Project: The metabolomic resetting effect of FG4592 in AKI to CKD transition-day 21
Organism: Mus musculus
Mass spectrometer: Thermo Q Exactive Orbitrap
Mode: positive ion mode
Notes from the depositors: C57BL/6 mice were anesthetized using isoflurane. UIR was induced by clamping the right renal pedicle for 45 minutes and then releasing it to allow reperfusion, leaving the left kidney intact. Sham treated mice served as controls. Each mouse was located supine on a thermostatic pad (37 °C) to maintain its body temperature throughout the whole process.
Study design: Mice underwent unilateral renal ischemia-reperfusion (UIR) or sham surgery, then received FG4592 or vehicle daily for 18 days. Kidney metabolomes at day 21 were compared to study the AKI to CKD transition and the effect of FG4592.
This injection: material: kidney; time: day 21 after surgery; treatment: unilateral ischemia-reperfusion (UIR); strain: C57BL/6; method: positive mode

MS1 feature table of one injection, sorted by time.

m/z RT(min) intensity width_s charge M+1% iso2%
188.1 7.76 2.4e6 6 1 8 -
169.1 7.76 4.1e5 8 - - -
90.5 7.76 3.5e5 9 - - -
171.1 7.76 3.3e5 14 - - -
292.2 7.76 2.4e5 9 - - -
185.1 7.76 2.2e5 8 - - -
160.1 7.79 1.9e6 5 1 9 7
171.1 7.79 1.6e6 8 - - -
102.1 7.79 8.2e5 6 1 13 -
127.1 7.79 7.8e5 6 - - -
144.1 7.79 7.5e5 6 - - -
167.0 7.79 4.2e5 36 - - -
144.1 7.79 3.9e5 9 - - -
141.1 7.79 2.7e5 34 - - -
267.2 7.79 2.7e5 8 - - -
84.1 7.79 2.7e5 18 - - -
99.5 7.79 2.4e5 26 - - -
312.2 7.79 2.2e5 6 - - -
113.0 7.81 1.5e6 6 - - -
126.1 7.81 3.4e5 6 - - -
156.0 7.81 3.3e5 18 - - -
302.2 7.81 2.4e5 9 - - -
181.1 7.83 2.6e6 6 1 5 -
205.1 7.83 2.1e6 17 - - -
150.0 7.83 1.6e6 6 - - -
119.1 7.83 7.8e5 6 - - -
162.1 7.83 6.8e5 6 - - -
221.1 7.83 4.1e5 7 - - -
281.2 7.83 3.6e5 57 - - -
140.1 7.83 3.4e5 7 - - -
325.2 7.83 3.1e5 39 - - -
202.0 7.83 2.9e5 6 - - -
191.1 7.83 2.3e5 33 - - -
224.0 7.83 2.2e5 6 - - -
113.0 7.86 1.7e6 41 - - -
181.1 7.86 1.5e6 6 1 9 -
245.1 7.86 2.1e5 6 - - -
137.0 7.88 3.2e6 21 1 3 10
136.1 7.88 6.8e5 12 - - -
375.1 7.88 4.7e5 8 - - -
699.4 7.88 2.9e5 8 - - -
84.1 7.88 2.8e5 15 - - -
234.1 7.88 2.8e5 8 - - -
275.1 7.88 2.7e5 6 - - -
132.1 7.91 4.3e6 8 1 5 22
144.1 7.91 8.5e5 26 - - -
224.1 7.91 8.1e5 35 1 14 -
129.1 7.91 5.1e5 23 - - -
237.2 7.91 2.7e5 28 1 24 -
98.1 7.91 2.6e5 66 - - -
171.1 7.93 2.0e6 9 - - -
116.1 7.93 1.7e6 26 - - -
127.0 7.93 1.1e6 49 - - -
199.2 7.93 7.5e5 53 - - -
222.1 7.93 2.6e5 82 - - -
226.1 7.96 4.2e6 6 1 12 -
137.0 7.96 3.0e6 56 - - -
416.2 7.96 2.4e6 5 1 21 -
205.1 7.96 2.1e6 11 - - -
497.1 7.96 1.5e6 5 - - -
144.1 7.96 8.5e5 12 - - -
219.1 7.96 7.0e5 6 - - -
177.1 7.96 5.4e5 6 - - -
107.1 7.96 5.3e5 17 - - -
202.1 7.96 4.8e5 5 - - -
200.1 7.96 3.6e5 9 - - -
252.1 7.96 3.2e5 6 - - -
129.1 7.96 3.1e5 32 - - -
179.1 7.96 2.2e5 152 - - -
313.1 7.96 2.2e5 8 - - -
100.1 7.96 2.1e5 34 - - -
438.2 7.99 1.8e6 5 - - -
128.1 7.99 9.4e5 35 - - -
136.1 7.99 6.8e5 16 - - -
90.5 7.99 3.5e5 14 - - -
297.1 7.99 2.7e5 8 - - -
110.5 7.99 2.2e5 8 - - -
144.1 8.01 9.7e5 19 - - -
144.1 8.01 4.7e5 19 - - -
881.6 8.01 2.5e5 17 - - -
301.1 8.04 1.1e6 80 - - -
302.2 8.04 4.5e5 8 - - -
933.5 8.04 3.3e5 11 - - -
933.3 8.04 3.1e5 8 - - -
197.1 8.04 2.4e5 23 - - -
235.2 8.07 7.5e5 6 - - -
187.1 8.07 2.9e5 14 - - -
933.3 8.07 2.2e5 8 - - -
205.1 8.09 2.0e6 6 - - -
258.1 8.09 7.8e5 6 - - -
991.7 8.09 3.0e5 8 - - -
933.1 8.09 2.6e5 6 - - -
881.7 8.09 2.1e5 9 - - -
132.1 8.12 3.6e6 15 - - -
224.1 8.12 7.7e5 9 - - -
933.4 8.12 3.7e5 12 - - -
249.1 8.12 2.6e5 124 - - -
132.1 8.14 3.6e6 11 - - -
111.1 8.14 2.5e6 5 1 8 -
150.0 8.14 1.6e6 12 - - -
129.1 8.14 5.7e5 8 - - -
127.1 8.14 5.4e5 33 - - -
238.1 8.14 5.4e5 5 - - -
221.1 8.14 3.9e5 98 - - -
881.6 8.14 2.4e5 17 - - -
99.1 8.14 2.2e5 14 - - -
374.2 8.17 3.2e5 8 - - -
169.1 8.17 2.2e5 29 - - -
211.1 8.17 2.2e5 48 - - -
114.1 8.20 4.5e5 56 - - -
139.0 8.20 4.4e5 25 - - -
84.1 8.20 3.3e5 11 - - -
90.5 8.20 3.1e5 12 - - -
187.1 8.20 2.7e5 14 - - -
288.2 8.22 3.8e6 5 - - -
172.1 8.22 2.7e6 5 1 10 -
316.2 8.22 7.8e5 6 - - -
107.1 8.22 5.7e5 17 - - -
142.1 8.22 5.2e5 8 - - -
167.0 8.22 4.4e5 42 - - -
294.0 8.22 3.5e5 9 - - -
129.1 8.22 2.8e5 6 - - -
99.5 8.22 2.2e5 11 - - -
170.1 8.25 1.3e6 6 - - -
114.1 8.25 7.8e5 32 - - -
188.1 8.25 6.6e5 8 - - -
129.1 8.25 5.1e5 184 1 17 -
171.1 8.25 3.0e5 8 - - -
160.1 8.25 2.8e5 245 - - -
206.1 8.25 2.6e5 12 - - -
220.1 8.25 2.4e5 6 - - -
152.1 8.25 2.3e5 28 - - -
194.1 8.27 5.1e5 11 - - -
333.2 8.27 4.9e5 6 - - -
295.9 8.27 3.4e5 9 - - -
147.9 8.27 2.8e5 11 - - -
332.9 8.30 7.1e5 6 - - -
225.1 8.30 4.0e5 6 - - -
223.1 8.30 3.8e5 8 - - -
167.1 8.30 3.6e5 6 - - -
146.1 8.32 8.8e5 6 1 9 -
224.1 8.32 6.2e5 6 1 19 -
192.1 8.32 6.0e5 6 1 18 -
144.1 8.32 4.8e5 20 - - -
156.0 8.32 3.2e5 20 - - -
141.1 8.32 2.6e5 9 - - -
132.1 8.35 4.2e6 19 - - -
116.1 8.35 2.0e6 31 1 10 -
195.1 8.35 1.6e6 5 - - -
104.1 8.35 1.1e6 51 - - -
144.1 8.35 9.5e5 29 - - -
120.1 8.35 7.3e5 20 1 13 -
281.1 8.35 3.2e5 9 - - -
592.4 8.35 2.5e5 6 - - -
140.1 8.35 2.2e5 23 - - -
171.1 8.38 2.0e6 12 - - -
129.1 8.38 5.2e5 16 - - -
91.1 8.38 3.7e5 9 - - -
176.1 8.38 2.9e5 8 - - -
216.1 8.38 2.8e5 8 - - -
152.1 8.38 2.4e5 37 - - -
194.1 8.40 3.4e6 5 - - -
205.1 8.40 2.1e6 45 1 13 -
144.1 8.40 7.4e5 6 1 13 -
224.1 8.40 6.8e5 8 - - -
88.1 8.40 4.1e5 132 - - -
132.1 8.40 3.5e5 5 - - -
187.1 8.40 2.8e5 11 - - -
110.5 8.40 2.7e5 17 - - -
237.2 8.40 2.4e5 12 - - -
325.2 8.40 2.1e5 9 - - -
99.1 8.40 2.1e5 19 - - -
113.0 8.43 1.6e6 8 - - -
127.0 8.43 1.1e6 209 - - -
211.1 8.43 5.8e5 6 1 13 -
128.1 8.45 7.2e5 5 - - -
138.1 8.45 3.9e5 6 - - -
211.1 8.45 2.7e5 9 - - -
933.5 8.45 2.6e5 8 - - -
191.1 8.45 2.5e5 36 - - -
174.1 8.50 3.5e5 8 - - -
156.0 8.50 3.3e5 74 - - -
238.1 8.50 2.2e5 8 - - -
132.1 8.53 3.9e6 15 - - -
216.1 8.53 1.1e6 8 1 13 -
105.0 8.53 5.7e5 5 - - -
187.1 8.53 2.8e5 12 - - -
357.2 8.56 2.0e6 6 - - -
136.1 8.56 7.9e5 37 - - -
194.1 8.56 6.0e5 16 - - -
146.1 8.56 4.2e5 57 1 18 -
237.2 8.56 2.9e5 15 - - -
111.1 8.56 2.5e5 97 - - -
171.1 8.58 2.1e6 14 1 13 -
101.1 8.58 1.9e6 145 - - -
204.1 8.58 1.4e6 6 - - -
107.1 8.58 5.2e5 11 - - -
151.1 8.58 4.6e5 9 - - -
157.0 8.58 2.9e5 12 - - -
110.5 8.58 2.8e5 23 - - -
141.1 8.58 2.6e5 17 - - -
99.1 8.58 2.3e5 31 - - -
169.1 8.58 2.1e5 12 - - -
114.1 8.61 7.9e5 25 1 13 -
154.0 8.61 2.5e5 25 - - -
116.1 8.63 2.1e6 14 1 10 -
129.1 8.63 5.3e5 18 - - -
151.1 8.63 3.9e5 4 - - -
112.0 8.63 3.1e5 111 - - -
392.3 8.63 2.6e5 168 - - -
316.2 8.66 3.1e6 6 1 17 -
204.1 8.66 2.0e6 9 - - -
652.4 8.66 7.1e5 6 - - -
194.1 8.66 5.5e5 8 - - -
141.1 8.66 2.5e5 12 - - -
125.1 8.66 2.1e5 47 - - -
158.1 8.68 1.4e6 6 - - -
127.1 8.68 6.0e5 8 - - -
260.2 8.68 3.7e5 5 - - -
90.5 8.68 2.7e5 9 - - -
191.1 8.68 2.6e5 29 - - -
206.1 8.68 2.6e5 11 - - -
132.1 8.71 3.8e6 8 - - -
171.1 8.71 2.1e6 14 1 10 -
306.2 8.71 1.3e6 5 - - -
123.1 8.71 1.2e6 9 - - -
295.2 8.71 7.7e5 5 - - -
114.1 8.71 4.8e5 54 - - -
151.1 8.71 4.6e5 11 - - -
146.1 8.71 4.2e5 23 - - -
277.1 8.71 2.9e5 8 - - -
141.1 8.71 2.6e5 12 - - -
705.0 8.71 2.2e5 11 - - -
325.2 8.71 2.1e5 73 - - -
113.0 8.74 1.7e6 6 - - -
166.1 8.74 1.4e6 40 - - -
244.1 8.74 1.2e6 6 1 9 -
304.2 8.74 1.0e6 5 - - -
144.1 8.74 8.0e5 9 - - -
226.1 8.74 7.9e5 6 1 8 -
102.1 8.74 7.5e5 6 1 15 -
214.0 8.74 7.4e5 5 - - -
186.1 8.74 6.6e5 8 - - -
107.1 8.74 4.9e5 8 1 15 -
216.0 8.74 4.4e5 6 - - -
211.1 8.74 4.1e5 15 - - -
171.1 8.74 4.0e5 8 - - -
194.1 8.74 4.0e5 8 - - -
769.2 8.74 2.7e5 8 - - -
266.1 8.74 2.3e5 6 - - -
100.1 8.74 2.3e5 9 - - -
130.1 8.76 2.0e6 5 1 4 -
651.1 8.76 2.1e5 8 - - -
169.1 8.76 2.1e5 21 - - -
199.1 8.79 2.2e6 6 - - -
104.1 8.79 1.5e6 23 - - -
172.1 8.79 1.2e6 8 1 12 -
136.1 8.79 7.5e5 18 - - -
270.1 8.79 5.7e5 5 - - -
144.1 8.79 4.3e5 8 - - -
696.5 8.79 3.5e5 6 - - -
91.1 8.79 2.7e5 6 - - -
181.1 8.79 2.6e5 6 - - -
769.1 8.79 2.3e5 12 - - -
705.4 8.79 2.3e5 11 - - -
217.2 8.79 2.2e5 9 - - -
202.1 8.81 3.9e5 8 - - -
769.4 8.81 3.4e5 8 - - -
146.1 8.81 3.0e5 20 - - -
705.1 8.81 3.0e5 18 - - -
119.1 8.81 3.0e5 44 - - -
120.1 8.84 8.5e5 29 - - -
172.1 8.84 7.8e5 9 1 18 -
143.1 8.84 5.9e5 5 - - -
237.2 8.84 2.8e5 21 - - -
705.2 8.84 2.4e5 32 - - -
99.5 8.84 2.2e5 23 - - -
174.1 8.86 1.2e6 6 - - -
140.1 8.86 2.5e5 8 - - -
651.0 8.86 2.4e5 12 - - -
137.1 8.86 2.2e5 21 - - -
185.1 8.86 2.1e5 52 - - -
154.1 8.86 2.1e5 51 - - -
132.1 8.89 4.0e6 14 1 7 10
127.1 8.89 6.1e5 11 - - -
114.1 8.89 4.6e5 112 - - -
84.1 8.89 4.0e5 46 - - -
689.0 8.89 2.3e5 15 - - -
198.1 8.89 2.1e5 5 - - -
136.1 8.91 8.1e5 33 - - -
120.0 8.91 4.5e5 6 - - -
138.1 8.91 4.3e5 189 - - -
90.5 8.91 3.3e5 11 - - -
205.1 8.94 2.1e6 9 1 14 5
102.1 8.94 1.7e6 9 1 6 -
204.1 8.94 8.8e5 5 - - -
141.1 8.94 3.4e5 11 - - -
187.1 8.94 3.3e5 21 - - -
814.3 8.94 2.1e5 12 - - -
214.0 8.96 5.2e5 6 - - -
216.0 8.96 3.9e5 8 - - -
208.1 8.96 3.6e5 6 - - -
182.2 8.99 2.4e6 9 1 14 -
190.0 8.99 2.1e6 81 - - -
139.0 8.99 5.0e5 26 - - -
146.1 8.99 3.9e5 21 - - -
746.4 8.99 3.0e5 17 - - -
186.1 8.99 2.2e5 6 - - -
430.2 9.02 2.5e6 6 - - -
113.0 9.02 1.9e6 20 - - -
182.2 9.02 1.1e6 8 - - -
199.2 9.02 7.4e5 55 1 14 -
239.1 9.02 7.1e5 4 - - -
111.1 9.02 5.8e5 35 - - -
171.1 9.02 4.5e5 9 - - -
90.5 9.02 3.3e5 6 - - -
140.0 9.02 2.3e5 40 - - -
130.1 9.04 1.8e6 6 - - -
230.1 9.04 6.6e5 6 - - -
157.0 9.04 2.9e5 10 - - -
132.1 9.06 3.8e6 18 1 7 -
113.0 9.06 1.8e6 7 - - -
114.1 9.06 9.8e5 27 - - -
111.1 9.06 7.2e5 26 - - -
224.1 9.06 6.9e5 36 1 14 11
99.1 9.06 3.5e5 11 - - -
141.1 9.06 3.3e5 11 - - -
110.5 9.06 3.1e5 17 - - -
194.1 9.09 5.9e5 23 1 20 -
129.1 9.09 5.6e5 20 - - -
220.1 9.09 3.6e5 7 - - -
152.1 9.09 2.5e5 85 - - -
163.0 9.09 2.4e5 12 - - -
238.1 9.11 3.5e6 8 - - -
205.1 9.11 2.2e6 20 1 14 -
120.1 9.11 1.6e6 27 - - -
192.1 9.11 6.0e5 5 - - -
127.1 9.11 4.7e5 6 - - -
90.5 9.11 3.7e5 11 - - -
119.1 9.11 2.7e5 40 - - -
755.0 9.11 2.6e5 15 - - -
814.1 9.11 2.2e5 9 - - -
123.1 9.14 1.4e6 14 - - -
110.5 9.19 2.7e5 6 - - -
200.1 9.22 2.8e6 6 1 8 -
194.1 9.22 6.0e5 12 - - -
151.1 9.22 4.7e5 6 - - -
219.2 9.22 3.7e5 6 - - -
222.1 9.22 2.7e5 9 - - -
271.0 9.22 2.7e5 6 - - -
169.1 9.22 2.2e5 12 - - -
137.0 9.24 3.0e6 26 1 11 -
190.0 9.24 2.3e6 32 1 3 -
171.1 9.24 2.1e6 11 - - -
101.1 9.24 1.9e6 17 - - -
150.1 9.24 5.5e5 61 - - -
101.1 9.24 4.5e5 14 - - -
141.1 9.24 3.3e5 8 - - -
199.2 9.27 7.8e5 12 - - -
237.1 9.27 5.5e5 6 - - -
84.1 9.27 4.2e5 18 - - -
223.1 9.27 4.2e5 17 - - -
132.1 9.29 4.4e5 14 - - -
125.1 9.29 2.3e5 21 - - -
205.1 9.32 2.2e6 8 - - -
220.1 9.32 6.6e5 4 - - -
146.1 9.32 4.2e5 12 - - -
112.0 9.32 3.7e5 24 - - -
117.1 9.32 2.3e5 74 - - -
155.0 9.34 2.6e6 8 - - -
137.0 9.34 2.5e6 6 1 13 5
110.5 9.34 3.3e5 9 - - -
321.1 9.34 2.2e5 11 - - -
194.1 9.37 6.2e5 24 1 19 -
144.1 9.37 5.2e5 44 - - -
133.1 9.37 2.7e5 18 - - -
153.1 9.37 2.1e5 144 - - -
208.1 9.39 2.3e6 6 1 7 -
205.1 9.39 2.0e6 8 - - -
104.1 9.39 9.7e5 18 - - -
136.1 9.39 9.1e5 32 1 14 -
109.1 9.39 8.4e5 6 - - -
219.2 9.39 4.6e5 6 - - -
218.1 9.39 4.0e5 6 - - -
209.1 9.39 3.3e5 6 - - -
127.1 9.39 3.2e5 6 - - -
171.1 9.42 2.1e6 8 1 11 -
200.1 9.42 6.2e5 6 - - -
140.1 9.42 3.8e5 11 - - -
156.0 9.42 3.4e5 24 - - -
188.1 9.42 2.9e5 8 - - -
205.1 9.44 2.1e6 4 1 13 -
150.0 9.44 1.6e6 6 - - -
129.1 9.44 6.4e5 30 - - -
150.1 9.44 4.5e5 8 - - -
136.1 9.47 7.7e5 11 - - -
165.1 9.47 3.8e5 6 - - -
99.1 9.47 2.1e5 17 - - -
239.1 9.49 3.6e6 5 1 11 -
217.1 9.49 2.9e6 6 - - -
